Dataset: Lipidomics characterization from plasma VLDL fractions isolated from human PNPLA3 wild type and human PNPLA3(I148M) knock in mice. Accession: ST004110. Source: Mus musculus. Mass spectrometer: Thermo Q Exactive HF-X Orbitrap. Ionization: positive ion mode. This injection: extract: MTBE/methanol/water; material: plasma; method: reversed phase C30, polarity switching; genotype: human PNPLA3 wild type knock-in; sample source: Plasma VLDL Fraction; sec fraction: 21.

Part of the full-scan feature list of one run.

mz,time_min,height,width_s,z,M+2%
445.436,2.52,4.3e5,10,1,-
429.405,2.55,1.8e5,9,-,-
306.264,2.57,2.0e5,9,-,-
482.324,2.57,1.9e5,9,1,-
595.382,2.58,1.4e5,13,-,-
311.219,2.60,2.2e5,9,-,-
289.237,2.60,2.0e5,10,-,-
551.356,2.60,1.7e5,11,-,-
507.330,2.63,2.3e5,12,1,-
460.354,2.63,1.2e5,12,-,-
485.347,2.64,1.6e5,12,-,-
441.320,2.67,2.2e5,10,-,-
463.303,2.67,1.8e5,11,1,-
369.261,2.67,1.2e5,10,-,-
397.295,2.69,2.0e5,11,1,-
419.277,2.69,1.9e5,11,1,-
338.305,2.69,1.1e5,9,-,-
293.247,2.72,5.2e5,10,1,-
375.251,2.72,2.2e5,10,-,-
275.237,2.72,1.9e5,10,-,-
370.295,2.73,2.7e5,12,1,-
310.274,2.73,1.3e5,11,-,-
315.229,2.75,3.4e5,11,1,-
266.284,2.76,2.0e5,14,-,-
455.421,2.78,1.1e5,11,-,-
228.232,2.80,3.5e5,10,1,-
648.469,2.82,1.3e5,21,1,-
692.495,2.82,1.2e5,20,-,-
284.331,2.87,3.1e5,9,1,-
604.443,2.87,1.6e5,20,1,-
560.416,2.91,1.3e5,20,1,-
503.478,2.96,3.7e5,9,1,-
286.310,2.98,3.9e5,7,1,-
516.390,2.98,1.2e5,22,1,-
619.445,3.04,3.0e5,18,1,-
242.284,3.15,2.5e5,9,-,-
312.326,3.20,2.9e5,9,1,-
485.468,3.20,1.6e5,10,-,-
311.255,3.24,1.9e5,41,-,-
469.314,3.35,3.5e5,11,1,-
720.526,3.35,1.3e5,8,-,-
652.419,3.36,4.7e5,9,1,-
360.362,3.36,2.1e5,9,1,-
371.400,3.36,1.2e5,18,-,-
676.500,3.38,2.3e5,8,1,-
268.300,3.39,4.8e5,9,1,-
242.248,3.41,1.4e5,10,-,-
632.474,3.44,4.1e5,9,1,-
275.258,3.48,1.3e5,8,-,-
292.284,3.48,1.1e5,9,-,-
297.240,3.50,2.4e5,10,-,-
486.346,3.51,1.5e5,8,-,-
415.426,3.56,5.7e5,12,1,-
420.332,3.56,3.4e5,14,1,-
425.287,3.58,3.9e5,13,1,-
392.313,3.62,1.1e5,19,-,-
439.341,3.65,2.7e5,9,1,-
461.324,3.65,1.6e5,9,-,-
352.285,3.67,1.5e5,7,-,-
637.306,3.68,2.7e5,12,1,-
417.298,3.70,4.2e5,9,1,-
395.316,3.70,1.3e5,9,-,-
339.252,3.70,1.1e5,10,-,-
368.316,3.74,1.0e5,18,-,-
300.290,4.19,1.3e5,10,-,-
407.256,4.23,1.9e5,10,-,-
447.248,4.25,2.4e5,6,-,-
299.258,4.25,1.8e5,15,-,-
425.267,4.25,1.5e5,9,-,-
314.341,4.48,3.3e5,8,1,-
554.176,4.48,2.5e5,21,1,33
371.101,4.48,1.6e5,23,-,-
368.425,4.52,1.8e5,41,-,-
524.371,4.53,4.5e5,11,1,-
374.363,4.58,1.1e5,10,-,-
487.484,4.70,1.1e5,10,-,-
650.440,4.73,3.8e5,18,1,-
270.315,4.77,2.1e5,8,-,-
242.035,4.89,4.4e5,4,-,-
261.066,4.89,2.8e5,9,-,-
256.087,4.89,1.5e5,5,-,-
201.008,4.89,1.3e5,6,-,-
325.271,5.02,3.0e5,11,1,-
383.444,5.50,4.6e5,85,-,-
208.170,5.65,1.1e5,13,-,-
430.364,5.66,2.5e5,16,1,-
431.384,5.66,2.4e5,27,1,-
564.447,5.97,1.1e5,7,-,-
520.421,6.06,1.3e5,8,-,-
317.305,6.12,1.2e5,8,-,-
466.411,6.12,1.0e5,13,-,-
339.287,6.14,4.3e5,9,1,-
628.195,6.14,3.0e5,16,-,-
629.196,6.14,2.2e5,16,-,-
476.395,6.15,1.2e5,9,-,-
630.193,6.18,1.3e5,15,-,-
209.154,6.24,2.7e5,182,-,-
488.395,6.49,1.4e5,14,-,-
493.350,6.49,1.2e5,15,-,-
223.070,6.55,1.5e5,22,-,-
269.210,6.63,1.1e5,177,-,-
512.302,6.64,1.0e5,24,-,-
384.347,6.67,3.1e5,118,-,-
409.372,6.67,1.3e5,108,-,-
398.363,6.67,1.2e5,33,-,-
645.498,6.70,1.8e5,259,-,-
678.471,6.71,2.0e5,12,-,-
339.373,6.71,1.3e5,76,-,-
407.334,6.71,1.2e5,52,-,-
688.521,6.73,4.0e5,260,1,-
703.541,6.73,2.8e5,64,1,-
629.503,6.73,2.6e5,79,-,-
791.592,6.73,1.4e5,49,-,-
496.385,6.73,1.2e5,98,-,-
475.394,6.73,1.1e5,90,-,-
601.472,6.74,2.1e5,64,-,-
673.530,6.74,2.0e5,73,-,-
716.552,6.76,3.4e5,200,1,-
406.329,6.77,4.3e5,120,-,-
453.398,6.77,1.8e5,92,-,-
528.438,6.77,1.1e5,44,-,-
644.495,6.80,5.0e5,256,-,-
429.319,6.80,1.1e5,64,-,-
266.139,6.82,1.2e5,284,-,-
454.293,6.83,3.8e5,11,1,-
479.348,6.83,2.1e5,11,-,-
436.342,6.85,2.3e5,14,-,-
429.240,6.85,1.9e5,13,-,-
776.573,6.85,1.8e5,54,-,-
672.526,6.86,4.9e5,197,-,-
381.340,6.86,1.3e5,75,-,-
717.613,6.88,2.1e5,73,-,-
425.367,6.88,1.8e5,73,-,-
201.160,6.88,1.2e5,41,-,-
227.212,6.89,1.1e5,68,-,-
790.590,6.91,2.6e5,65,-,-
616.491,6.91,1.1e5,56,-,-
804.605,6.92,1.3e5,61,-,-
733.551,6.92,1.3e5,42,-,-
371.315,6.95,3.4e5,6,-,-
388.342,6.95,2.1e5,6,-,-
464.395,6.98,1.1e5,36,-,-
659.514,6.99,3.1e5,228,-,-
557.446,6.99,2.1e5,261,-,-
834.616,7.01,1.5e5,57,-,-
448.338,7.01,1.2e5,49,-,-
369.298,7.04,1.6e5,110,-,-
761.582,7.04,1.3e5,58,-,-
541.451,7.07,2.8e5,80,-,-
747.566,7.07,2.0e5,79,-,-
364.342,7.08,2.7e5,337,-,-
760.667,7.08,2.5e5,46,-,-
760.579,7.08,2.2e5,73,-,-
420.368,7.08,1.8e5,120,-,-
487.361,7.08,1.2e5,215,-,-
572.464,7.08,1.1e5,77,-,-
291.253,7.10,1.0e5,65,-,-
421.352,7.13,1.2e5,87,-,-
452.358,7.14,1.4e5,86,-,-
484.412,7.14,1.1e5,54,-,-
364.305,7.23,1.4e5,106,-,-
477.478,7.23,1.1e5,19,-,-
722.589,7.26,3.6e5,45,-,-
392.374,7.26,1.7e5,7,-,-
497.424,7.28,2.7e5,190,-,-
746.678,7.32,5.1e5,46,-,-
665.597,7.32,4.0e5,44,1,-
585.477,7.32,2.7e5,195,-,-
684.613,7.32,2.6e5,36,-,-
701.691,7.32,1.2e5,59,-,-
224.898,7.32,1.1e5,63,-,-
436.358,7.34,5.6e5,73,-,-
739.574,7.34,4.4e5,45,-,-
716.630,7.34,1.8e5,42,-,-
759.673,7.34,1.8e5,47,-,-
256.227,7.34,1.2e5,91,-,-
876.760,7.34,1.0e5,20,-,-
725.688,7.35,2.7e5,42,1,-
457.277,7.35,1.1e5,25,-,-
705.639,7.37,5.4e5,41,1,-
683.609,7.37,4.4e5,29,-,-
747.683,7.37,3.0e5,44,1,-
680.638,7.37,1.8e5,43,-,-
786.685,7.37,1.5e5,44,-,-
231.120,7.37,1.3e5,75,-,-
875.757,7.38,1.7e5,17,-,-
353.302,7.38,1.5e5,6,-,-
406.353,7.38,1.1e5,73,-,-
785.688,7.38,1.1e5,37,-,-
762.694,7.40,1.1e5,12,-,-
702.214,7.41,5.0e5,8,1,44
679.636,7.41,3.5e5,44,-,-
769.715,7.41,2.0e5,38,1,-
760.696,7.41,1.6e5,34,-,-
306.031,7.41,1.2e5,48,-,-
707.169,7.42,1.4e5,4,-,-
478.410,7.45,1.2e5,116,-,-
283.188,7.45,1.1e5,62,-,-
740.578,7.57,2.3e5,24,-,-
510.404,7.62,1.1e5,36,-,-
